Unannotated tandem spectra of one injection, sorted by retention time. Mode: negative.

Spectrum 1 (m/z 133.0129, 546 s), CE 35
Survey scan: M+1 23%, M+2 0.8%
strong (>30%): 71.0124 115.0023 133.0128
medium (5-30%): 72.9917 89.0230
weak (<5%): 87.0073

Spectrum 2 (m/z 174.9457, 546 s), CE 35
strong (>30%): 78.9576
medium (5-30%): 158.9241
weak (<5%): 105.0179

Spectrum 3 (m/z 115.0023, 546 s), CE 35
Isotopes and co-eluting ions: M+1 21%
strong (>30%): 71.0124
medium (5-30%): 71.0488 115.0022

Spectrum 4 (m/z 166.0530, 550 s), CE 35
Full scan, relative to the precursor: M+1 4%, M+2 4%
strong (>30%): 79.9559 166.0531
weak (<5%): 80.9639

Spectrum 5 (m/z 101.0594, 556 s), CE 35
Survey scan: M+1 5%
strong (>30%): 62.0299 65.3030 68.2619

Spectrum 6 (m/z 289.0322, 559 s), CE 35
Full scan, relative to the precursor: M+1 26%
strong (>30%): 96.9682
medium (5-30%): 78.9576
weak (<5%): 101.0230 133.0128 138.9789 199.0002

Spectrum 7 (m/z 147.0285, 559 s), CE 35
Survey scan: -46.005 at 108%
strong (>30%): 85.0280 87.0073 103.0580 147.0280
medium (5-30%): 59.0125 75.0077 129.0183

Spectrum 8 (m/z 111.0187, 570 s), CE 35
strong (>30%): 111.0189
medium (5-30%): 78.9574 79.9202

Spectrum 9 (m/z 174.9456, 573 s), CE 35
strong (>30%): 78.9577
medium (5-30%): 158.9242
weak (<5%): 80.9617 105.0182 128.9959

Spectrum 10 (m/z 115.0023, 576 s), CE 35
strong (>30%): 71.0124 71.0488
medium (5-30%): 64.0100 115.0025

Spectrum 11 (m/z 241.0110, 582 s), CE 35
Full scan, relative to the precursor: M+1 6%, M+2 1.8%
strong (>30%): 78.9576 96.9683 241.0112
weak (<5%): 148.0137 163.0383 200.0540 214.9089 222.9999

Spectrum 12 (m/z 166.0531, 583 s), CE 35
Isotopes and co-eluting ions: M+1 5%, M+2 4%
strong (>30%): 79.9559 166.0530
weak (<5%): 80.9637

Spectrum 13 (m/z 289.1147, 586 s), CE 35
strong (>30%): 96.9682
medium (5-30%): 78.9577 80.0118 128.0339 132.0284 134.1227 198.9521
weak (<5%): 59.9894

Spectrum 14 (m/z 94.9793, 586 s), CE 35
strong (>30%): 76.9686 94.9792

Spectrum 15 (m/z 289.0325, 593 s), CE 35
strong (>30%): 78.9577 96.9684 198.9532
medium (5-30%): 120.9753 152.8218 169.0964 216.9642 226.9587 256.9427 265.3304

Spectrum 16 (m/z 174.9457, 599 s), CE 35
strong (>30%): 78.9577
medium (5-30%): 158.9240
weak (<5%): 62.0284 80.9618 96.0415 128.9949 129.0200 154.9582

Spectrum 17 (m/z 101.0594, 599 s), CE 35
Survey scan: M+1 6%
strong (>30%): 59.0124 89.8054 93.5937

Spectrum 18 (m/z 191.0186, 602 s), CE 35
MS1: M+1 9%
strong (>30%): 85.0280 87.0073 111.0074
medium (5-30%): 129.0181 191.0184
weak (<5%): 57.0331 89.0446 90.0469 96.9686

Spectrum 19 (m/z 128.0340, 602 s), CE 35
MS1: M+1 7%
strong (>30%): 128.0339
medium (5-30%): 79.9557 82.0283

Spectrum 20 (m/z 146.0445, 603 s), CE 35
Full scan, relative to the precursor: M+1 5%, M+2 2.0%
strong (>30%): 102.0547 128.0340 146.0444
weak (<5%): 85.0280

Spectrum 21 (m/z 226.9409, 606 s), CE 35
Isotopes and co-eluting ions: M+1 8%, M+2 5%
strong (>30%): 78.9577
medium (5-30%): 182.9508 226.9409
weak (<5%): 156.9355 164.9401

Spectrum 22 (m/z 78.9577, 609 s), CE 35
strong (>30%): 78.9577
weak (<5%): 62.9626

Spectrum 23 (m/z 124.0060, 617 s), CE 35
strong (>30%): 79.9558 124.0062
medium (5-30%): 110.8407
weak (<5%): 55.9454

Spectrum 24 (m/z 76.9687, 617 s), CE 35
strong (>30%): 76.9686
weak (<5%): 59.9658

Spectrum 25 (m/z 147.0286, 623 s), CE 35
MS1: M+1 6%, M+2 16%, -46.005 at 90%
strong (>30%): 85.0278 87.0072 129.0178 147.0277
medium (5-30%): 87.0118

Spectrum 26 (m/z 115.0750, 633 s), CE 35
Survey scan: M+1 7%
strong (>30%): 71.0124 115.0751
medium (5-30%): 59.0125 71.0490
weak (<5%): 66.9880

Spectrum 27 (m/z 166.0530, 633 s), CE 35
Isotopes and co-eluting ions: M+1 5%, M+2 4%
strong (>30%): 79.9560 166.0531
weak (<5%): 80.9638

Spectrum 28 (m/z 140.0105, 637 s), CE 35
strong (>30%): 78.9577
medium (5-30%): 73.0281 140.0096
weak (<5%): 79.9558

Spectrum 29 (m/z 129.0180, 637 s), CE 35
strong (>30%): 85.0281
medium (5-30%): 58.9925 68.9943 129.0178
weak (<5%): 67.0176 83.0488 114.9666 124.1363

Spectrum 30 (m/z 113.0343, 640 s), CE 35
strong (>30%): 68.9943 113.0343
medium (5-30%): 56.0784 57.9193 68.0207 69.0243 69.0328 85.0282 94.9792

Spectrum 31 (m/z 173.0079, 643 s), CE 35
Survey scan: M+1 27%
strong (>30%): 85.0281 111.0074 154.9461
medium (5-30%): 129.0181
weak (<5%): 57.0331 67.0175 76.9686 94.9794 134.9715

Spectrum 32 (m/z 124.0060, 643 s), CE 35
strong (>30%): 79.9558 124.0061

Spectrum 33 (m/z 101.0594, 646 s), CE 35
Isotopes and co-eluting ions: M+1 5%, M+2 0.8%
strong (>30%): 59.0124 59.0399 76.0514 91.0097

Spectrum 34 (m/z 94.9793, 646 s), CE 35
strong (>30%): 76.9687 94.9793

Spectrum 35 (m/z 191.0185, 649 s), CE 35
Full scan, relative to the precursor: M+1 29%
strong (>30%): 85.0281 87.0074 111.0074
medium (5-30%): 129.0180 191.0185
weak (<5%): 57.0332 67.0174 130.9971 173.0082

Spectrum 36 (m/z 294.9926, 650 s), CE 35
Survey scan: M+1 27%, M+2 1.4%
strong (>30%): 111.0074
medium (5-30%): 112.0108 154.9973 199.0044
weak (<5%): 67.0175 78.9576 85.0283 129.0177 136.9868 138.9864 155.0126 206.9493 276.8718 294.9932

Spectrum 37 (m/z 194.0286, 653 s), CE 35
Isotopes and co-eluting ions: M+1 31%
strong (>30%): 87.0348 88.0107 89.0141 113.0141 114.0174
medium (5-30%): 86.0314 87.0075 88.0382 90.0175 112.0106 131.0249 132.0281 194.0285
weak (<5%): 58.0365 59.0399 103.0292 133.0041 150.0380 158.0071 176.0179

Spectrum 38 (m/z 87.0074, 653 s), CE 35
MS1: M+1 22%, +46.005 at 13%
strong (>30%): 87.0075
medium (5-30%): 51.9574 59.0123

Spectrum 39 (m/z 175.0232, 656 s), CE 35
strong (>30%): 78.9576
medium (5-30%): 87.0438 112.0107 113.0139 156.9431 157.0131
weak (<5%): 69.0332 86.0315 113.0228 115.0018 131.0337 156.9242 175.0232

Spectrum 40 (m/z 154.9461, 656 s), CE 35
strong (>30%): 154.9462
weak (<5%): 67.0175 67.8945 75.0074 76.9689 78.9579 83.0126 91.9955 96.9591 111.0072

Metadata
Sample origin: Mus musculus
Mass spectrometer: Thermo Q Exactive Orbitrap
Sample: genotype: wild type; material: placenta; method: HILIC, polarity switching, 13C-glucose tracing; chromatography: HILIC; SeQuant ZIC-HILIC (150 x 2.1mm,5um)
Data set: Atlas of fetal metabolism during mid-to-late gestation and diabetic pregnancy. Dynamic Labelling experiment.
